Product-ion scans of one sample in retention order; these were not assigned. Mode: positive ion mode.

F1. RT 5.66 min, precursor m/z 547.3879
strong (>30%): 151.9001 159.1088 174.0695 202.1212 219.0672 229.1390 245.1524 247.1694 323.2147 330.2070 337.1173 345.2408 358.2023 359.1860 361.2293 369.2235 377.1970 405.1298 412.1699 412.6913 432.2627 479.2873 487.6625 511.3405 529.2658 530.3285 545.3270 545.3459

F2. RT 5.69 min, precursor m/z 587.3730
strong (>30%): 97.1055 163.1150 171.1026 183.1380 211.0594 223.1301 255.1073 258.0783 299.1713 347.2665 360.9837 397.2181 399.2365 415.2167 426.7734 469.2460 526.4907 529.1150 539.2107 551.3179 551.3533 569.3287 570.3386 571.3538 575.1417 584.8228 585.3297 585.3699

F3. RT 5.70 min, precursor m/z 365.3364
strong (>30%): 105.8910 123.0156 134.9989 154.0391 179.1073 181.0809 191.1772 213.0329 227.9809 244.9999 250.1351 257.0945 270.9199 278.9214 281.2995 289.1607 290.1700 300.1048 305.0272 305.2064 313.1053 319.2198 329.2170 337.9218 349.2014 349.2460 360.7040 363.1614

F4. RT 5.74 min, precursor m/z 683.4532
strong (>30%): 170.0367 172.1007 219.1026 233.2756 237.1058 245.0653 283.0813 303.1497 343.1401 373.2036 420.1718 451.3232 464.4773 482.2547 485.2617 491.3347 507.1730 523.3218 547.7051 569.6282 580.3215 647.3575 649.3795 662.2783 680.2778 680.4373 681.3612 681.4273

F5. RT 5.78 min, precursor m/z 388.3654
strong (>30%): 263.1223 269.2461 270.2532 386.3304
medium (5-30%): 138.1059 161.0327 201.0393 209.0493 210.8978 241.1466 256.1129 297.7826 304.7009 327.2451 330.1207 348.2132 354.7010 357.1264 368.1847 373.1579 379.7993 386.4172
weak (<5%): 308.3104

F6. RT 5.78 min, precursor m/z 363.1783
strong (>30%): 161.1261 185.8820 195.1408 217.9555 279.1577 309.1846 312.1731 317.2073 326.1409 329.1559 334.2010 345.2132 361.2317
medium (5-30%): 289.2811

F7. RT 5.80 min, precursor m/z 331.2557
strong (>30%): 271.2037
medium (5-30%): 97.0604 109.0682 112.8793 137.0576 139.1085 150.0491 176.8003 181.8369 185.1526 187.1483 194.8932 259.1375 269.1507 269.2290 269.8661 271.8115 272.2050 280.9458 283.0779 295.9683 301.1364 309.1877 315.9145 319.7569 329.1736 329.2137
weak (<5%): 275.1618

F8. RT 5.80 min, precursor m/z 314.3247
strong (>30%): 296.2940
medium (5-30%): 113.9729 140.1290 149.1413 176.9803 185.0253 191.1386 193.0943 193.1966 200.1118 215.0797 221.0393 224.9889 225.2158 226.2294 237.1947 255.2344 261.2498 266.2966 267.2787 270.2488 278.2902 280.0259 295.1917 295.2291 297.3000 298.2838 298.6998

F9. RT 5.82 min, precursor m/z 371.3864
strong (>30%): 282.2781
medium (5-30%): 120.0517 165.1778 217.0720 227.0714 241.0785 251.1244 261.2177 268.2700 283.2255 283.2831 307.2244 308.1949 309.1914 311.1646 311.2068 313.1596 315.0028 315.9041 328.0158 329.1269 333.1793 335.8618 344.1401 351.2051 355.1883 369.2162 369.2623

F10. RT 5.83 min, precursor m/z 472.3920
strong (>30%): 143.0845 154.9371 155.1948 159.0663 161.0502 186.0474 191.1855 228.1282 234.2829 235.0847 236.1430 245.1340 293.2018 295.1987 296.8970 301.0917 313.1301 371.1767 372.9886 391.3224 438.2875 438.3417 440.3105 451.1713 455.0941 456.3558 470.3418 470.3764

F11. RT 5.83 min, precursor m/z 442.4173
strong (>30%): 134.1287 165.1241 167.1479 215.0565 227.1224 240.0661 259.7179 282.2818 297.8305 301.1815 314.6850 335.1911 336.3252 337.3369 353.2032 368.2112 372.1934 381.2005 397.0872 399.2316 402.2074 403.1858 405.7513 409.3349 424.3227 425.3769 439.2797 440.2646

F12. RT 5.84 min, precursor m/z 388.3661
strong (>30%): 269.2466 270.2495
medium (5-30%): 94.9911 131.0011 131.0854 141.8470 149.0247 160.0617 165.0806 175.0240 186.1532 195.1045 237.1396 250.1130 303.1983 327.1585 327.2701 329.1448 329.2134 330.0589 331.9924 337.2746 343.1034 351.2237 370.1497 383.0404 386.3540 386.7064

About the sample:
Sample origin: Homo sapiens
Acquired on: maXis
Study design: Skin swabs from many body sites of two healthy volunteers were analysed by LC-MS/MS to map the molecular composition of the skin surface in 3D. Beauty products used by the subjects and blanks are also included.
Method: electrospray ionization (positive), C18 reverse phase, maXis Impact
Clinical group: healthy
Extract: ethanol-water (1:1)
Material: skin swab
Dataset: 3D molecular analysis of skin surface -man -Woman. MS/MS Data
MassIVE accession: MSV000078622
